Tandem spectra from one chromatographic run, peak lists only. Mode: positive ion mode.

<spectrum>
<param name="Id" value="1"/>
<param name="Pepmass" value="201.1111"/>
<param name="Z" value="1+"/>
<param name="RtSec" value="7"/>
<mz>111.1186 129.1079 147.0839 155.0491 169.0578 173.1496 183.1297</mz>
<rel_int>25.6 100.0 6.3 3.5 17.3 5.8 94.6</rel_int>
</spectrum>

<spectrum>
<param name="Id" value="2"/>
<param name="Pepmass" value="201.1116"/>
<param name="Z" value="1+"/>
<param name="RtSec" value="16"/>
<mz>101.0956 111.0678 129.0664 147.1096 169.0032 172.9751 183.0966</mz>
<rel_int>3.7 30.6 100.0 7.5 18.5 5.3 98.5</rel_int>
</spectrum>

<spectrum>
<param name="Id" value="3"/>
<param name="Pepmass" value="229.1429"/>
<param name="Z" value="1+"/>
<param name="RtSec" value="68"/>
<mz>111.1341 129.1027 147.0880 193.1368 196.9939 211.1549</mz>
<rel_int>7.1 35.1 41.0 11.2 3.4 100.0</rel_int>
</spectrum>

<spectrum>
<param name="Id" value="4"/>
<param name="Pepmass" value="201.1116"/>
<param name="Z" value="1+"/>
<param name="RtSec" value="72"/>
<mz>101.1006 111.1027 129.1019 147.0822 155.0620 169.0019 173.0576 183.0921</mz>
<rel_int>4.7 26.9 97.5 7.5 3.6 18.1 5.0 100.0</rel_int>
</spectrum>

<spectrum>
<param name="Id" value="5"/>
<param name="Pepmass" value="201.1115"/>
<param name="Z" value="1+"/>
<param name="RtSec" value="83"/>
<mz>101.0876 111.1032 129.0724 147.0757 154.9750 168.9972 173.1279 183.0739</mz>
<rel_int>4.2 29.7 96.8 8.2 3.2 16.2 3.3 100.0</rel_int>
</spectrum>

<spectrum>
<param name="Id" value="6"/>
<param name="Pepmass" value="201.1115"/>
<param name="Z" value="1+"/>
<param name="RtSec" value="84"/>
<mz>101.0763 111.0939 129.0993 147.1017 169.0335 183.1559</mz>
<rel_int>4.2 27.7 93.1 6.3 14.7 100.0</rel_int>
</spectrum>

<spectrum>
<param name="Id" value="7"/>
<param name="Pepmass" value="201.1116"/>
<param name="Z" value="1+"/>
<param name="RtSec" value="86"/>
<mz>101.1178 111.0891 129.0689 147.0569 155.0420 169.0302 173.0726 183.0947</mz>
<rel_int>3.9 27.5 94.6 6.3 5.0 14.4 3.7 100.0</rel_int>
</spectrum>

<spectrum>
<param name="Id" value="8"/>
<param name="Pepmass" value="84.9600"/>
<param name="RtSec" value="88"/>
<mz>55.0432 57.0094 59.0641 67.0737 71.0847 73.0144</mz>
<rel_int>22.4 100.0 6.8 60.8 6.8 11.7</rel_int>
</spectrum>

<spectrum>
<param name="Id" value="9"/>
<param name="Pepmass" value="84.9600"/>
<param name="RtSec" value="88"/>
<mz>57.1261 67.0359 71.1038</mz>
<rel_int>100.0 26.1 11.5</rel_int>
</spectrum>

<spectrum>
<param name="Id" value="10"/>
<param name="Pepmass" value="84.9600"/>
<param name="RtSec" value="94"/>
<mz>56.0798 57.1180 67.2070 73.0728</mz>
<rel_int>10.4 100.0 16.9 3.7</rel_int>
</spectrum>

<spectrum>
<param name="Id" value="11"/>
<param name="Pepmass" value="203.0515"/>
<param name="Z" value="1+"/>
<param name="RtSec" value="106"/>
<mz>81.0061 82.9718 143.0801 171.2035 184.9639 186.0232</mz>
<rel_int>24.7 21.8 100.0 3.0 18.8 3.3</rel_int>
</spectrum>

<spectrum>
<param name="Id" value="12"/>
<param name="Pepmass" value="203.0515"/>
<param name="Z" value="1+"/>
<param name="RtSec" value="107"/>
<mz>80.9569 82.9519 143.0347 185.1184</mz>
<rel_int>3.2 14.7 100.0 51.5</rel_int>
</spectrum>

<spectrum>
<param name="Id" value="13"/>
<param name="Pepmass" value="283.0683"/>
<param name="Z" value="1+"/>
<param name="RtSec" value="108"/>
<mz>140.9888 152.8989 164.8668 214.8021 217.1425 219.0890 222.9477 224.8890 239.0331 240.1253 244.8665 246.9752</mz>
<rel_int>4.5 40.9 3.3 25.0 21.5 11.2 10.8 15.5 100.0 4.8 6.8 8.1</rel_int>
</spectrum>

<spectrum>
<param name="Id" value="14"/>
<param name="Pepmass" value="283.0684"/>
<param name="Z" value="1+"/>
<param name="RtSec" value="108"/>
<mz>141.0130 153.0353 157.1087 164.9482 214.8386 217.1046 219.1111 223.0047 224.9439 239.0748 240.2061 244.9912 246.8578</mz>
<rel_int>5.2 36.4 4.1 3.2 14.1 13.6 13.8 5.0 13.0 100.0 5.5 6.6 5.7</rel_int>
</spectrum>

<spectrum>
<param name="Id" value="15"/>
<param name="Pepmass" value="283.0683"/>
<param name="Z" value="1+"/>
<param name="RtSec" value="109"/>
<mz>140.9573 152.9434 157.1733 214.9254 217.0395 219.1965 223.1017 224.9752 239.0634 240.1680 244.9570 246.9338</mz>
<rel_int>5.4 46.6 3.8 20.9 15.6 14.8 5.5 6.3 100.0 4.5 4.1 6.9</rel_int>
</spectrum>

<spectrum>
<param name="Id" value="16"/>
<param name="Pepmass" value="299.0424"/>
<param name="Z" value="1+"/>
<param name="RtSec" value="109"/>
<mz>113.0527 115.0374 172.9913 177.0251 178.0322 180.9984 182.9934 215.0768 225.0493 230.9271 231.7456 239.1288 240.1379 240.9278 253.3017 255.1396 261.0319 262.9691 281.0800</mz>
<rel_int>9.4 3.9 4.2 4.8 3.1 23.7 3.2 4.5 5.3 100.0 4.6 21.0 11.3 18.1 3.5 3.3 12.4 22.1 3.9</rel_int>
</spectrum>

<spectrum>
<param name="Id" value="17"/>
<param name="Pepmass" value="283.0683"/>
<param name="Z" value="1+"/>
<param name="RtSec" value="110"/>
<mz>153.0042 214.8416 217.1920 219.1832 223.1060 224.9758 239.1232 240.1657 247.0373 265.3230</mz>
<rel_int>36.4 7.3 13.9 15.6 3.2 5.4 100.0 6.9 7.0 3.4</rel_int>
</spectrum>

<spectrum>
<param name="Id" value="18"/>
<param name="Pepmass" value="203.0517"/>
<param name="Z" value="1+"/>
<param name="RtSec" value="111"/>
<mz>143.0706 171.1937 175.1500 185.0945</mz>
<rel_int>100.0 7.5 18.1 40.7</rel_int>
</spectrum>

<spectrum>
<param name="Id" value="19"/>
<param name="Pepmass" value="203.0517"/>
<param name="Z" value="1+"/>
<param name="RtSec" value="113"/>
<mz>88.0189 113.1419 143.0839 157.0585 158.1854 159.0523 160.0400 185.0636</mz>
<rel_int>4.8 8.4 100.0 3.3 5.4 3.8 4.2 48.4</rel_int>
</spectrum>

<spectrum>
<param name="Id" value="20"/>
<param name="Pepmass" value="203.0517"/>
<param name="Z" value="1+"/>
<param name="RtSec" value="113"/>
<mz>81.0892 83.0911 113.1113 157.0187 158.0332 159.0831 174.9888 185.0891</mz>
<rel_int>7.2 11.5 7.0 37.0 9.9 24.3 21.9 100.0</rel_int>
</spectrum>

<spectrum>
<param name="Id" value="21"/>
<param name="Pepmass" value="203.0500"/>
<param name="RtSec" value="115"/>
<mz>88.0967 113.0773 115.1361 133.1124 143.1475 158.1849 159.0656 160.0417 172.1282 175.0714 185.0560</mz>
<rel_int>48.0 3.3 21.6 33.2 34.8 100.0 4.5 4.7 65.6 8.4 32.3</rel_int>
</spectrum>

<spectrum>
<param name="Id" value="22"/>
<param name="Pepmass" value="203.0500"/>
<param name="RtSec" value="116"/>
<mz>133.1131 143.1043 158.1690 172.0979 175.0200 185.0196</mz>
<rel_int>41.2 8.6 44.9 100.0 4.2 8.8</rel_int>
</spectrum>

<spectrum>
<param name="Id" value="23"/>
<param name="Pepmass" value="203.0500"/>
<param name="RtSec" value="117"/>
<mz>88.1037 115.1551 116.0974 125.1171 126.1464 133.0674 143.1243 158.1244 159.0809 172.0902 185.1337</mz>
<rel_int>21.4 20.9 35.3 8.1 8.0 27.5 7.2 41.7 3.3 100.0 18.8</rel_int>
</spectrum>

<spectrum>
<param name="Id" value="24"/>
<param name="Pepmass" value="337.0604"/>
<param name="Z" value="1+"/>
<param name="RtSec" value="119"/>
<mz>132.0408 138.1186 146.0741 175.0842 178.0041 203.1093 204.0403 217.0996 221.1159 233.0992 247.1179 275.1269 279.1413 291.1105 293.1808</mz>
<rel_int>8.1 7.5 4.8 23.3 4.3 100.0 68.9 65.7 12.7 20.4 94.6 7.3 64.1 14.1 12.0</rel_int>
</spectrum>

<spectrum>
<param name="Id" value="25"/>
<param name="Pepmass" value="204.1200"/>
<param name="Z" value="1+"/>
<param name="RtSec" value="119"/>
<mz>60.0697 85.0644 144.1458 145.0315</mz>
<rel_int>14.1 100.0 6.6 88.1</rel_int>
</spectrum>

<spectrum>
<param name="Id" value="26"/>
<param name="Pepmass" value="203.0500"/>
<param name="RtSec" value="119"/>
<mz>82.9757 88.0779 100.0550 113.0575 116.1523 125.1554 133.0590 143.0739 157.0917 158.1344 167.0898 172.1053 172.9841 175.0917 185.1072 186.1729</mz>
<rel_int>3.3 25.5 56.4 10.6 50.6 39.8 38.4 61.6 4.5 61.7 3.5 100.0 7.5 5.7 78.0 22.3</rel_int>
</spectrum>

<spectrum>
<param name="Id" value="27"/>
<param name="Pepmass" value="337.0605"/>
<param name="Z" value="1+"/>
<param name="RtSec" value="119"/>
<mz>132.1237 138.0662 146.0439 160.0572 175.0796 178.1134 203.1051 204.0403 205.0619 213.1008 217.0761 221.0788 233.1109 235.1721 247.1002 248.1559 275.1173 278.0997 279.1418 291.1040 293.1582 319.0833</mz>
<rel_int>8.7 6.8 4.6 3.7 22.0 3.8 100.0 74.8 3.2 3.2 65.4 11.5 18.6 3.8 87.8 3.2 7.5 3.1 64.4 14.6 12.0 3.2</rel_int>
</spectrum>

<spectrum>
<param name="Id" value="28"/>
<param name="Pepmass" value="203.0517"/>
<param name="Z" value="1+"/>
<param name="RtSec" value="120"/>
<mz>83.0950 100.0788 113.0668 116.1193 126.1223 130.9606 133.1776 137.0782 143.0579 158.1197 159.9182 172.1103 174.9310 185.1469 186.1269 188.1230</mz>
<rel_int>9.1 57.0 7.5 44.1 11.7 3.5 71.3 3.7 89.1 47.2 3.4 100.0 3.6 92.1 8.5 3.4</rel_int>
</spectrum>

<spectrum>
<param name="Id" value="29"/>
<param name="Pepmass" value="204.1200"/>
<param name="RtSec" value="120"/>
<mz>60.0866 85.0929 144.1488 145.0640</mz>
<rel_int>14.6 100.0 6.6 85.4</rel_int>
</spectrum>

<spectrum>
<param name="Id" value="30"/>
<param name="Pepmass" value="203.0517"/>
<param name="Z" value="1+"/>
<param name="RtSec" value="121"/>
<mz>83.1036 93.1318 111.0901 113.0307 115.1575 116.1421 126.0852 143.1075 158.0978 159.1103 172.1631 185.0515 186.0309</mz>
<rel_int>5.8 3.2 4.7 4.1 23.9 38.5 19.8 52.6 25.7 4.9 100.0 69.1 4.1</rel_int>
</spectrum>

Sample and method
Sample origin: Homo sapiens
Acquired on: LTQ Orbitrap Velos (Thermo Scientific)
Material: maternal plasma
Data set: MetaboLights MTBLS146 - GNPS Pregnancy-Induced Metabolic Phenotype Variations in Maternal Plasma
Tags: Homo sapiens
Repository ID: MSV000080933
